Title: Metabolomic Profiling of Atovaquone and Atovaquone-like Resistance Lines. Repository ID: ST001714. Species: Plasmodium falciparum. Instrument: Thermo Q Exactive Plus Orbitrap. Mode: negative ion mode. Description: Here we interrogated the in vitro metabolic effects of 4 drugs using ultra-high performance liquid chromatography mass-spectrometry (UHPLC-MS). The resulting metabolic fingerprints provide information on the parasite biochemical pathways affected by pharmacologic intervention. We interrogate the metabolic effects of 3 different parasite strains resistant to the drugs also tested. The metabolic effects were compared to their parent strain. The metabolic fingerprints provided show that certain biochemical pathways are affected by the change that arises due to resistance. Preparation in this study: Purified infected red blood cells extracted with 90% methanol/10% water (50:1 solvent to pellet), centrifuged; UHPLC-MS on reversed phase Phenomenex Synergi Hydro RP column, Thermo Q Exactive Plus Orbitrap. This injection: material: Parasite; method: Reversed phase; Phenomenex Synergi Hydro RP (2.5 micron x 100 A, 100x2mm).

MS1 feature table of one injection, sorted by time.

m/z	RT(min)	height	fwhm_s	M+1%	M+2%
827.759	21.31	6.2e4	7	48	-
412.319	21.31	4.9e4	6	-	-
299.259	21.32	1.4e5	10	-	-
411.323	21.32	6.1e4	11	25	-
449.352	21.36	9.6e4	9	27	25
403.274	21.36	8.7e4	7	-	-
674.184	21.36	5.5e4	17	46	-
883.821	21.36	5.2e4	6	52	-
554.454	21.37	1.2e5	6	35	-
467.350	21.37	1.2e5	9	29	-
631.488	21.37	6.8e4	9	-	-
769.680	21.37	5.2e4	10	41	-
337.206	21.38	2.0e5	6	17	-
632.484	21.38	1.3e5	9	34	-
431.341	21.38	1.3e5	7	24	31
551.441	21.38	1.1e5	8	32	-
554.490	21.38	1.0e5	24	31	-
395.365	21.38	9.8e4	7	24	-
284.268	21.38	9.7e4	27	-	-
556.470	21.38	8.5e4	13	34	-
330.265	21.38	8.3e4	6	-	-
530.459	21.38	8.1e4	7	-	-
825.743	21.38	7.1e4	6	56	-
589.478	21.38	6.0e4	6	-	-
406.279	21.38	6.0e4	11	-	-
393.349	21.38	6.0e4	16	31	-
815.729	21.38	5.8e4	6	52	-
494.433	21.38	5.7e4	6	-	-
573.469	21.38	5.5e4	6	-	-
445.321	21.38	5.1e4	26	-	-
582.449	21.38	4.7e4	11	38	-
332.170	21.39	1.7e5	9	14	-
397.307	21.39	1.6e5	7	23	-
801.713	21.39	1.3e5	6	52	14
565.426	21.39	1.1e5	6	31	22
331.173	21.39	8.2e4	9	-	-
417.334	21.39	5.9e4	9	-	-
483.417	21.39	4.7e4	18	-	-
373.263	21.40	2.2e5	5	20	31
337.286	21.40	1.5e5	5	23	-
807.732	21.40	5.5e4	4	54	-
393.290	21.41	6.6e4	4	-	-
451.124	21.41	5.1e4	23	-	-
307.195	21.42	1.1e5	5	17	-
459.336	21.42	6.2e4	5	29	-
339.200	21.43	1.5e5	9	21	-
489.278	21.43	4.8e4	7	43	-
421.308	21.44	1.3e5	8	27	-
765.685	21.44	7.7e4	5	55	-
546.434	21.44	5.5e4	8	-	-
823.763	21.45	6.6e4	9	-	-
537.394	21.45	6.2e4	8	31	-
487.262	21.45	4.9e4	7	27	-
873.753	21.45	4.8e4	9	-	-
783.695	21.46	1.2e5	8	54	22
531.422	21.46	1.2e5	7	-	-
897.836	21.46	8.0e4	7	57	18
547.430	21.47	1.0e5	9	33	19
919.817	21.47	8.7e4	6	65	-
752.555	21.47	6.8e4	8	-	-
390.248	21.47	6.0e4	7	28	-
523.378	21.48	2.6e5	7	26	16
773.681	21.48	1.3e5	8	-	-
346.241	21.48	7.5e4	7	19	-
843.545	21.48	6.1e4	8	-	-
512.368	21.48	5.9e4	7	28	-
654.543	21.48	5.3e4	9	31	-
485.349	21.48	5.0e4	7	-	-
548.464	21.48	5.0e4	8	-	-
587.500	21.48	4.8e4	7	32	-
611.154	21.48	4.7e4	6	41	-
596.464	21.49	5.0e4	9	33	-
591.397	21.49	4.8e4	8	40	-
485.433	21.51	2.7e5	15	29	-
271.228	21.51	1.6e5	7	17	-
751.552	21.51	1.4e5	8	-	-
255.252	21.51	1.1e5	8	-	-
774.685	21.51	6.3e4	8	-	-
483.273	21.51	5.8e4	5	-	-
373.271	21.52	1.5e5	6	20	-
286.239	21.52	1.3e5	10	17	-
311.296	21.52	1.1e5	29	23	-
338.270	21.52	9.7e4	8	22	-
266.212	21.52	5.8e4	8	-	-
444.389	21.52	4.6e4	11	-	-
354.265	21.55	2.3e5	9	22	-
381.232	21.55	8.2e4	7	20	-
841.774	21.56	8.9e4	10	55	19
863.755	21.56	8.1e4	6	54	-
379.297	21.57	5.0e4	7	-	-
455.422	21.58	2.1e5	6	32	-
596.574	21.58	2.0e5	11	41	-
849.740	21.58	8.7e4	4	52	-
495.378	21.59	2.5e5	6	26	-
272.223	21.59	1.7e5	6	15	-
745.650	21.59	1.7e5	6	46	10
474.396	21.59	1.4e5	6	-	-
428.313	21.59	1.3e5	6	23	-
509.363	21.59	1.1e5	6	27	-
737.537	21.59	8.9e4	7	51	-
827.758	21.59	8.7e4	4	59	-
403.318	21.59	6.5e4	46	26	-
517.407	21.59	5.2e4	6	-	-
769.680	21.59	4.6e4	6	48	-
369.276	21.60	5.3e4	11	25	-
415.147	21.62	5.0e4	17	-	-
413.303	21.64	2.0e5	8	24	-
304.228	21.64	4.6e4	8	-	-
475.168	21.66	7.6e4	21	-	-
359.292	21.66	7.5e4	17	21	-
385.344	21.67	1.7e5	7	28	-
472.412	21.67	6.7e4	10	28	-
335.271	21.67	6.5e4	22	-	-
425.258	21.67	5.4e4	7	-	-
522.284	21.69	4.6e4	11	-	-
382.297	21.70	2.5e5	6	25	-
445.357	21.71	7.0e4	8	22	25
485.396	21.71	6.2e4	10	25	-
541.332	21.71	5.1e4	7	33	-
411.323	21.78	1.5e5	7	25	-
387.323	21.78	7.1e4	8	24	-
373.308	21.78	6.0e4	8	19	-
453.370	21.78	6.0e4	12	34	-
447.336	21.79	1.7e5	7	-	-
339.302	21.79	1.3e5	9	23	-
431.341	21.79	9.0e4	8	31	32
474.355	21.80	4.8e4	7	-	-
449.333	21.81	5.1e4	7	28	-
415.355	21.82	2.8e5	13	24	-
351.221	21.82	5.0e4	7	-	-
839.758	21.84	1.4e5	6	53	17
523.378	21.85	2.4e5	7	29	-
531.422	21.85	9.5e4	8	-	-
825.779	21.85	6.9e4	6	57	-
546.434	21.85	5.3e4	9	-	-
485.349	21.85	5.0e4	7	-	-
873.752	21.86	5.7e4	8	64	20
591.397	21.86	5.4e4	8	32	-
512.368	21.86	5.0e4	7	28	-
783.695	21.87	1.4e5	6	48	12
492.406	21.87	7.4e4	12	25	-
556.469	21.87	7.2e4	12	30	-
773.681	21.88	1.5e5	9	48	12
547.430	21.88	1.2e5	9	26	-
321.210	21.88	5.5e4	8	-	-
429.370	21.89	8.5e4	15	27	-
327.254	21.89	7.6e4	17	19	-
525.389	21.89	5.2e4	10	27	-
414.287	21.91	4.7e4	8	23	-
455.422	21.93	1.3e5	8	30	-
361.128	21.94	6.6e4	21	-	-
385.178	21.97	6.5e4	17	-	-
324.157	21.97	5.3e4	22	20	-
369.159	21.99	3.1e5	13	8	9
411.206	21.99	8.7e4	13	12	11
483.264	22.01	8.8e4	23	22	-
459.381	22.01	6.3e4	15	26	-
486.392	22.01	5.4e4	41	26	-
550.306	22.02	8.4e4	23	29	-
483.381	22.04	7.8e4	8	28	-
326.270	22.04	7.0e4	7	24	-
568.506	22.05	3.1e5	20	35	5
318.244	22.05	2.3e5	6	22	-
359.131	22.05	1.5e5	22	-	-
433.357	22.05	8.1e4	8	-	-
430.329	22.05	7.3e4	8	20	-
413.186	22.05	5.7e4	23	-	-
455.386	22.06	2.4e5	14	28	-
417.326	22.07	1.2e5	8	23	-
441.370	22.08	2.1e5	10	25	-
526.459	22.08	2.0e5	8	32	4
387.323	22.08	1.9e5	14	25	-
340.250	22.08	1.7e5	7	20	-
381.349	22.08	1.1e5	8	24	-
552.475	22.08	5.3e4	10	31	-
469.438	22.14	1.8e5	7	31	-
575.462	22.14	4.9e4	7	29	-
441.407	22.15	6.9e4	16	-	-
341.281	22.17	6.7e4	8	21	-
289.219	22.18	8.1e4	7	15	-
395.364	22.19	2.7e5	8	25	3
309.205	22.19	7.8e4	7	20	-
431.341	22.19	6.9e4	14	25	-
452.386	22.21	1.1e5	8	28	-
487.412	22.23	9.7e4	16	-	-
444.389	22.23	5.3e4	10	-	-
424.391	22.25	7.8e4	9	24	-
443.386	22.27	2.0e5	10	-	-
433.357	22.27	1.8e5	7	26	28
473.396	22.27	9.1e4	8	25	-
462.334	22.27	6.7e4	7	27	-
299.270	22.27	5.3e4	8	17	-
402.313	22.27	4.8e4	6	-	-
357.313	22.28	2.1e5	12	20	-
871.671	22.29	7.5e4	5	52	14
469.402	22.30	1.7e5	9	29	-
512.480	22.30	8.8e4	8	32	-
555.286	22.30	7.0e4	7	36	-
411.360	22.33	1.6e5	9	26	-
469.365	22.34	7.0e4	9	-	-
328.286	22.34	6.7e4	7	20	-
528.475	22.35	2.2e5	9	34	6
485.432	22.35	7.1e4	14	33	-
599.321	22.37	5.1e4	7	30	-
297.244	22.38	4.8e4	8	20	-
